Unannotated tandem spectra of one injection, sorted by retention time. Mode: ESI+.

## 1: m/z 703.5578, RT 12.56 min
703.559 (100), 184.082 (4), 313.285 (3), 123.122 (3), 338.208 (3), 321.253 (2), 314.297 (2), 155.122 (2), 700.550 (2), 700.640 (2), 377.243 (2), 181.955 (1), 205.159 (1), 118.101 (1), 133.972 (1), 467.054 (1), 518.496 (1), 170.004 (1), 358.226 (1), 359.212 (1), 419.413 (1), 166.097 (1), 327.257 (1), 170.198 (1), 173.012 (1), 188.012 (1), 159.001 (1), 115.959 (1), 226.063 (1), 561.554 (1), 697.376 (1), 105.071 (1), 339.200 (1), 356.214 (1), 180.094 (1), 558.209 (1)

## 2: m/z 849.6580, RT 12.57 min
849.657 (100), 519.276 (4), 184.081 (2), 177.118 (2), 257.254 (1), 112.124 (1), 314.186 (1), 754.053 (1), 156.191 (1), 544.186 (1), 166.107 (1), 497.282 (1), 846.706 (1), 511.261 (1), 222.147 (1), 407.197 (1), 253.173 (1), 447.409 (1), 521.296 (1), 549.513 (1), 836.548 (1), 138.063 (1), 235.155 (1), 538.322 (1), 178.125 (1), 321.347 (1), 830.001 (1), 182.057 (1), 642.919 (1), 233.187 (1), 146.978 (1), 301.299 (1), 512.845 (1), 520.280 (1), 780.442 (1), 169.036 (1)

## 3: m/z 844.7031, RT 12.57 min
257.256 (100), 844.704 (76), 177.119 (58), 213.229 (35), 301.288 (35), 169.200 (33), 117.097 (31), 661.644 (26), 285.294 (25), 219.168 (24), 111.122 (23), 403.356 (23), 235.163 (23), 237.170 (21), 519.279 (21), 461.399 (20), 129.096 (20), 519.285 (19), 113.139 (19), 131.110 (19), 161.124 (19), 309.232 (18), 241.260 (18), 258.259 (18), 197.233 (18), 127.154 (17), 265.166 (16), 173.123 (16), 329.320 (15), 479.428 (13), 302.291 (13), 363.328 (13), 186.084 (13), 107.077 (12), 268.205 (12), 450.138 (12)

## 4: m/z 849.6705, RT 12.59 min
849.674 (100), 169.205 (2), 117.097 (2), 519.302 (1), 285.294 (1), 478.338 (1), 257.260 (1), 258.264 (1), 268.031 (1), 235.165 (1), 845.710 (1), 284.004 (1), 102.111 (1), 127.151 (1), 301.287 (1), 666.660 (1), 219.171 (1), 259.267 (1), 347.313 (1), 844.885 (1), 564.912 (1), 841.736 (1), 365.350 (1), 565.267 (1), 204.094 (1), 135.099 (1), 469.264 (1), 131.116 (1), 134.093 (1), 581.244 (1), 199.010 (1), 526.105 (1), 846.694 (1), 576.537 (1), 751.932 (1), 497.309 (1)

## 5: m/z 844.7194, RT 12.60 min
257.261 (100), 169.204 (47), 301.289 (41), 177.120 (41), 213.230 (33), 844.716 (33), 285.294 (31), 117.097 (30), 258.267 (29), 111.122 (28), 403.362 (26), 133.093 (26), 519.453 (25), 131.116 (23), 265.178 (23), 129.101 (23), 161.126 (21), 175.143 (21), 329.321 (19), 113.139 (19), 235.164 (19), 345.322 (19), 127.153 (16), 214.237 (15), 330.315 (13), 149.124 (13), 251.190 (12), 173.132 (11), 363.316 (10), 155.195 (10), 350.243 (10), 241.270 (10), 135.111 (9), 286.292 (9), 323.224 (9), 520.276 (9)

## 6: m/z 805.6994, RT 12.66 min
805.700 (100), 184.096 (11), 264.291 (3), 329.338 (3), 125.016 (2), 98.120 (2), 58.995 (2), 803.515 (2), 178.141 (2), 301.315 (2), 147.002 (2), 302.323 (2), 281.226 (2), 177.138 (2), 257.283 (2), 579.274 (2), 376.378 (2), 113.144 (2), 117.107 (2), 491.861 (2), 521.343 (2), 755.626 (2), 175.161 (2), 591.645 (2), 633.188 (2), 171.080 (2), 330.234 (2), 430.139 (2), 500.855 (2), 622.668 (2), 709.861 (2), 169.218 (2), 577.620 (2), 149.151 (2), 432.765 (2), 321.272 (2)

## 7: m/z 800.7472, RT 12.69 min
301.312 (100), 184.098 (77), 169.215 (75), 213.247 (46), 329.346 (43), 175.155 (43), 117.106 (38), 285.309 (31), 302.321 (31), 113.148 (30), 800.738 (30), 257.281 (28), 241.281 (27), 475.462 (23), 132.090 (22), 177.132 (21), 359.362 (20), 141.182 (19), 131.124 (19), 133.101 (19), 192.156 (18), 197.248 (18), 111.133 (18), 191.150 (18), 214.251 (17), 330.349 (16), 233.207 (15), 258.282 (15), 221.165 (15), 193.171 (15), 114.146 (14), 478.391 (14), 504.396 (14), 219.147 (14), 106.106 (12), 796.749 (12)

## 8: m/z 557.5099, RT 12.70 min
557.511 (100), 279.749 (2), 235.198 (2), 199.043 (2), 454.310 (2), 264.832 (2), 170.214 (2), 331.257 (2), 404.096 (2), 497.354 (2), 154.007 (2), 499.267 (2), 97.119 (2), 470.148 (2), 168.132 (2), 186.033 (2), 332.226 (2), 216.925 (2), 437.865 (2), 133.111 (2), 140.085 (2), 231.959 (2), 250.229 (2), 181.043 (2), 249.208 (2), 139.143 (2), 197.038 (2), 233.199 (2), 198.112 (2), 218.970 (2), 229.125 (2), 300.874 (2), 337.216 (2), 385.314 (2), 457.264 (2), 509.392 (2)

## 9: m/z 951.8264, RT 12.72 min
951.822 (100), 184.095 (4), 301.299 (3), 111.127 (3), 204.108 (3), 599.580 (3), 949.236 (2), 239.914 (2), 279.049 (2), 337.944 (2), 651.944 (2), 783.671 (2), 178.148 (2), 612.241 (2), 478.386 (2), 131.085 (2), 564.816 (2), 198.138 (2), 286.308 (2), 385.940 (2), 614.407 (2), 145.099 (2), 175.159 (2), 302.301 (2), 323.949 (2), 534.346 (2), 782.640 (2), 375.957 (2), 384.196 (2), 479.415 (2), 128.168 (2), 135.121 (2), 447.418 (2), 664.219 (2), 213.256 (2), 621.102 (2)

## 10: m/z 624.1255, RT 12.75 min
622.118 (100), 540.082 (15), 478.057 (7), 394.029 (6), 558.095 (5), 456.053 (4), 476.059 (4)

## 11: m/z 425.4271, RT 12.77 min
425.427 (100), 171.019 (39), 155.038 (22), 175.020 (21), 113.020 (19), 195.099 (18), 169.052 (17), 159.021 (16), 189.038 (16), 201.052 (14), 177.038 (13), 185.037 (13), 185.007 (13), 199.037 (11), 184.026 (11), 145.018 (10), 276.134 (10), 187.011 (9), 173.035 (9), 208.190 (9), 199.974 (9), 167.060 (8), 117.004 (8), 183.017 (8), 199.112 (8), 191.140 (8), 225.128 (8), 167.035 (8), 184.963 (8), 153.026 (8), 194.087 (8), 129.991 (7), 187.034 (7), 213.061 (7), 223.140 (7), 238.871 (7)

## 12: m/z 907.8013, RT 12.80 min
907.798 (100), 186.103 (4), 284.036 (3), 204.115 (3), 286.315 (3), 304.033 (3), 307.015 (3), 306.024 (3), 133.109 (2), 285.334 (2), 413.096 (2), 228.934 (2), 238.866 (2), 488.233 (2), 503.281 (2), 903.726 (2), 403.396 (2), 486.376 (2), 252.310 (2), 259.295 (2), 437.345 (2), 459.357 (2), 559.672 (2), 309.142 (2), 118.119 (2), 175.154 (2), 271.789 (2), 295.183 (2), 739.707 (2), 241.290 (2), 447.783 (2), 478.402 (2), 900.591 (2), 585.538 (2), 594.437 (2), 727.753 (2)

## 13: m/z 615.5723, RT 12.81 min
615.572 (100), 557.235 (10), 612.525 (7), 235.953 (6), 126.014 (5), 141.047 (5), 478.078 (5), 131.069 (5), 276.945 (5), 525.904 (5), 582.560 (5), 189.190 (5), 557.269 (5), 204.087 (4), 367.340 (4), 233.222 (4), 525.489 (4), 195.067 (4), 405.435 (4), 289.094 (4), 331.297 (4), 367.218 (4), 510.168 (4), 613.519 (4), 256.104 (4), 313.154 (4), 427.124 (4), 147.128 (4), 243.245 (4), 598.564 (4), 613.997 (4), 333.316 (4), 463.311 (4), 281.276 (4), 374.057 (4), 482.321 (4)

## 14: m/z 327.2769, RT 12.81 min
327.279 (100), 325.266 (28), 271.251 (19), 228.182 (17), 160.144 (16), 169.124 (15), 107.100 (15), 242.096 (14), 124.095 (14), 163.177 (14), 183.042 (14), 231.907 (14), 131.107 (14), 194.893 (14), 209.210 (14), 217.940 (14), 105.081 (13), 140.048 (13), 223.888 (13), 325.376 (13), 227.169 (13), 235.928 (13), 244.932 (13), 135.137 (12), 200.200 (12), 207.211 (12), 166.903 (12), 256.301 (12), 236.928 (12), 247.074 (12), 272.189 (12), 282.133 (12), 325.229 (12), 55.034 (11), 161.119 (11), 200.175 (11)

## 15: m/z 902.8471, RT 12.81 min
133.104 (100), 257.285 (87), 177.139 (64), 285.317 (63), 117.104 (50), 169.221 (45), 286.323 (44), 258.291 (44), 213.252 (39), 175.158 (39), 301.323 (39), 161.141 (38), 329.342 (34), 127.168 (33), 345.355 (28), 251.219 (25), 221.165 (25), 403.406 (24), 241.291 (23), 306.044 (22), 373.378 (22), 404.428 (22), 63.892 (21), 111.128 (20), 521.355 (20), 823.565 (20), 235.186 (20), 131.124 (19), 303.267 (19), 371.849 (19), 155.160 (19), 265.200 (19), 566.048 (19), 268.041 (18), 497.372 (18), 556.357 (18)

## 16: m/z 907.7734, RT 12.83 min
907.777 (100), 306.014 (5), 268.041 (4), 363.351 (3), 264.305 (2), 626.325 (2), 905.188 (2), 186.091 (2), 184.096 (2), 904.614 (2), 270.047 (2), 750.995 (2), 543.405 (2), 113.139 (2), 144.095 (2), 284.035 (2), 562.702 (2), 285.323 (2), 404.407 (2), 682.588 (2), 868.082 (2), 538.989 (2), 574.372 (2), 607.612 (2), 233.154 (2), 278.302 (2), 305.311 (2), 102.103 (2), 235.196 (2), 302.317 (2), 206.110 (2), 236.199 (2), 301.323 (2), 155.197 (2), 170.221 (2), 234.988 (2)

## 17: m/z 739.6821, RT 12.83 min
184.094 (100), 315.321 (37), 185.092 (28), 257.278 (21), 125.015 (19), 147.117 (18), 131.114 (16), 316.324 (16), 736.668 (15), 111.129 (13), 258.281 (13), 127.155 (12), 266.290 (12), 372.287 (12), 129.119 (11), 337.135 (11), 433.425 (11), 163.015 (11), 258.987 (11), 105.061 (11), 125.145 (11), 160.134 (11), 241.285 (10), 736.687 (10), 169.214 (10), 293.234 (10), 453.301 (10), 124.105 (10), 133.105 (10), 380.285 (10), 403.029 (10), 442.356 (10), 213.932 (10), 235.169 (10), 257.323 (10), 394.830 (10)

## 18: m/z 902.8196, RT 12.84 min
257.276 (100), 285.316 (48), 117.107 (36), 177.132 (31), 213.247 (26), 403.393 (26), 133.107 (25), 169.216 (24), 175.154 (21), 184.101 (21), 345.341 (20), 325.049 (19), 111.133 (19), 301.311 (19), 161.138 (18), 268.028 (18), 902.808 (18), 189.179 (17), 367.320 (16), 404.396 (16), 313.362 (15), 234.215 (15), 604.678 (15), 155.198 (14), 570.282 (14), 868.598 (14), 219.183 (13), 265.206 (13), 331.382 (13), 363.350 (13), 284.045 (13), 102.061 (13), 149.135 (12), 366.172 (12), 323.254 (12), 99.127 (12)

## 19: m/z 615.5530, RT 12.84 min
615.551 (100), 333.205 (9), 285.857 (9), 360.380 (9), 135.133 (8), 287.018 (8), 545.014 (8), 203.156 (8), 113.069 (8), 311.185 (8), 613.016 (7), 125.113 (7), 425.249 (7), 225.063 (7), 96.055 (7), 311.090 (7), 212.176 (7), 305.231 (7), 337.263 (7), 329.295 (7), 331.313 (7), 117.100 (7), 148.123 (7), 266.235 (7), 200.088 (7), 394.009 (7), 253.283 (6), 339.294 (6), 421.200 (6), 469.953 (6), 352.053 (6), 105.078 (6), 539.861 (6), 257.269 (6), 262.267 (6), 483.110 (6)

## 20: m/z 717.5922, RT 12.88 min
717.589 (100), 184.084 (11), 264.284 (8), 277.301 (4), 173.137 (4), 536.532 (4), 184.170 (4), 327.248 (3), 654.420 (3), 381.370 (3), 283.296 (3), 381.335 (3), 556.589 (3), 247.155 (3), 329.223 (3), 605.319 (3), 299.186 (3), 262.264 (3), 408.189 (3), 391.307 (3), 328.229 (3), 331.384 (3), 360.342 (3), 379.882 (3), 575.596 (3), 423.962 (3), 519.547 (3), 538.417 (3), 576.393 (3), 101.010 (3), 221.158 (3), 265.281 (3), 267.112 (3), 506.417 (3), 537.518 (3), 715.508 (3)

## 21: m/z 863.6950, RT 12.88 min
863.697 (100), 204.097 (5), 177.120 (4), 184.081 (4), 577.560 (4), 284.016 (4), 285.295 (3), 268.016 (3), 260.978 (3), 265.269 (3), 163.150 (3), 551.083 (3), 266.002 (3), 200.050 (3), 578.534 (3), 725.594 (3), 136.102 (3), 219.140 (3), 681.618 (3), 213.158 (2), 309.007 (2), 262.057 (2), 793.884 (2), 107.090 (2), 424.091 (2), 661.605 (2), 759.604 (2), 117.099 (2), 181.879 (2), 256.282 (2), 497.304 (2), 505.390 (2), 245.156 (2), 509.665 (2), 537.582 (2), 630.593 (2)

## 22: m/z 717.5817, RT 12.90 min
717.583 (100), 184.080 (15), 264.282 (9), 184.111 (5), 433.406 (3), 579.570 (3), 264.215 (3), 565.263 (3), 107.085 (3), 351.257 (3), 199.012 (3), 328.005 (3), 133.091 (3), 185.097 (3), 122.104 (3), 397.381 (3), 441.246 (3), 163.117 (3), 277.917 (3), 350.270 (3), 539.552 (3), 616.089 (3), 119.083 (3), 273.185 (3), 288.981 (3), 387.314 (3), 490.888 (3), 699.385 (3), 522.533 (3), 252.273 (2), 479.269 (2), 282.283 (2), 553.084 (2), 327.293 (2), 221.025 (2), 242.260 (2)

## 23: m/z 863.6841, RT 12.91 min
863.681 (100), 133.095 (4), 204.102 (4), 322.020 (3), 284.997 (3), 184.081 (3), 606.594 (3), 847.412 (3), 175.144 (3), 301.291 (3), 138.069 (3), 223.158 (2), 208.001 (2), 810.658 (2), 146.987 (2), 477.313 (2), 214.236 (2), 269.003 (2), 445.339 (2), 580.540 (2), 823.357 (2), 384.058 (2), 422.072 (2), 459.300 (2), 685.685 (2), 535.568 (2), 789.556 (2), 206.081 (2), 747.481 (2), 169.203 (2), 284.012 (2), 327.242 (2), 113.134 (2), 185.092 (2), 186.088 (2), 353.088 (2)

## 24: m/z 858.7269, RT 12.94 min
175.141 (100), 169.203 (93), 302.286 (87), 301.285 (83), 117.095 (73), 213.234 (68), 284.015 (65), 359.328 (63), 177.115 (56), 184.085 (55), 104.112 (51), 113.137 (48), 329.316 (47), 133.093 (46), 285.293 (43), 129.097 (42), 257.259 (42), 577.543 (41), 127.153 (39), 170.201 (38), 233.182 (37), 305.995 (36), 307.062 (36), 241.275 (35), 195.217 (34), 124.087 (33), 145.133 (33), 283.028 (33), 330.312 (33), 360.344 (33), 475.438 (31), 153.172 (30), 221.147 (30), 306.991 (30), 377.336 (30), 159.123 (28)

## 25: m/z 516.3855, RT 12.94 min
516.389 (100), 513.441 (36), 514.427 (29), 313.234 (28), 333.210 (27), 364.198 (24), 429.308 (24), 461.408 (22), 289.169 (20), 127.152 (19), 154.933 (19), 269.116 (19), 149.983 (19), 197.015 (19), 209.137 (18), 245.925 (18), 308.122 (18), 505.361 (18), 284.268 (18), 131.135 (17), 189.017 (17), 179.010 (17), 257.261 (17), 342.052 (17), 230.948 (16), 411.290 (16), 291.097 (16), 314.847 (16), 117.102 (15), 324.042 (15), 144.078 (15), 252.960 (15), 356.866 (15), 458.335 (15), 197.249 (14), 153.019 (14)

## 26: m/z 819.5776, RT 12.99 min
819.580 (100), 184.064 (6), 285.271 (5), 129.114 (4), 204.083 (4), 134.980 (4), 127.143 (4), 604.592 (4), 233.150 (3), 337.259 (3), 208.177 (3), 434.087 (3), 178.947 (3), 190.891 (3), 305.960 (3), 125.130 (3), 197.215 (3), 109.019 (3), 286.268 (3), 633.548 (3), 651.220 (3), 126.054 (3), 117.081 (3), 198.221 (3), 303.968 (3), 519.231 (3), 189.041 (3), 241.247 (3), 354.189 (3), 283.989 (3), 525.170 (3), 282.253 (3), 503.297 (3), 619.462 (3), 186.082 (3), 378.883 (3)

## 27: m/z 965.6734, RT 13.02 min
965.675 (100), 808.556 (8), 403.929 (7), 258.234 (5), 237.135 (5), 277.218 (5), 577.495 (5), 175.129 (4), 104.102 (4), 452.351 (4), 650.058 (4), 278.020 (4), 690.680 (4), 345.296 (4), 551.455 (4), 222.131 (4), 419.041 (4), 728.590 (4), 775.756 (4), 362.931 (4), 239.231 (4), 444.037 (4), 504.300 (4), 717.244 (4), 168.066 (4), 347.916 (4), 491.350 (4), 552.207 (4), 330.839 (4), 414.245 (4), 475.963 (4), 809.544 (4), 184.066 (3), 452.106 (3), 552.309 (3), 666.736 (3)

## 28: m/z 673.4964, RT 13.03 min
673.499 (100), 413.260 (7), 318.221 (6), 265.257 (5), 123.076 (5), 264.284 (5), 502.462 (5), 177.164 (5), 308.038 (5), 435.815 (5), 663.507 (4), 198.186 (4), 308.904 (4), 385.297 (4), 219.193 (4), 342.178 (4), 601.151 (4), 137.055 (4), 668.082 (4), 669.902 (4), 132.178 (4), 187.018 (4), 213.213 (4), 236.878 (4), 237.096 (4), 304.098 (4), 564.333 (4), 671.320 (4), 301.135 (4), 633.797 (4), 671.497 (4), 211.088 (3), 316.273 (3), 426.196 (3), 486.300 (3), 533.763 (3)

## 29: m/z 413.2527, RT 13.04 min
413.249 (100), 301.133 (63), 189.010 (42), 395.302 (22), 170.999 (19), 183.186 (19), 410.459 (18), 135.113 (15), 397.242 (13), 319.155 (13), 177.119 (12), 121.098 (12), 203.026 (12), 146.092 (12), 158.983 (11), 397.279 (11), 112.998 (11), 265.245 (11), 196.965 (11), 116.148 (11), 173.043 (11), 354.672 (11), 367.327 (10), 258.184 (10), 411.281 (10), 179.133 (10), 299.149 (10), 123.993 (9), 140.996 (9), 184.064 (9), 220.089 (9), 396.292 (9), 119.081 (9), 174.989 (9), 245.115 (9), 97.087 (9)

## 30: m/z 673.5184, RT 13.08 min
673.520 (100), 670.423 (16), 417.912 (14), 223.138 (14), 671.473 (14), 194.901 (13), 282.271 (13), 395.241 (13), 292.312 (12), 215.876 (11), 133.068 (11), 313.307 (11), 257.256 (10), 126.093 (10), 307.236 (10), 440.969 (10), 279.862 (10), 197.072 (10), 205.091 (10), 301.143 (10), 553.824 (10), 348.885 (9), 211.864 (9), 212.104 (9), 338.341 (9), 208.013 (9), 277.857 (9), 347.216 (9), 485.313 (9), 263.185 (9), 670.542 (9), 285.117 (8), 643.428 (8), 142.050 (8), 212.145 (8), 352.257 (8)

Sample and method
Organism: Homo sapiens
Instrument: maXis
Preparation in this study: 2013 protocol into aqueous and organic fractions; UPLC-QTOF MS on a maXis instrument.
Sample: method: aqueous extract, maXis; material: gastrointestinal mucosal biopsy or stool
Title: Human dataset
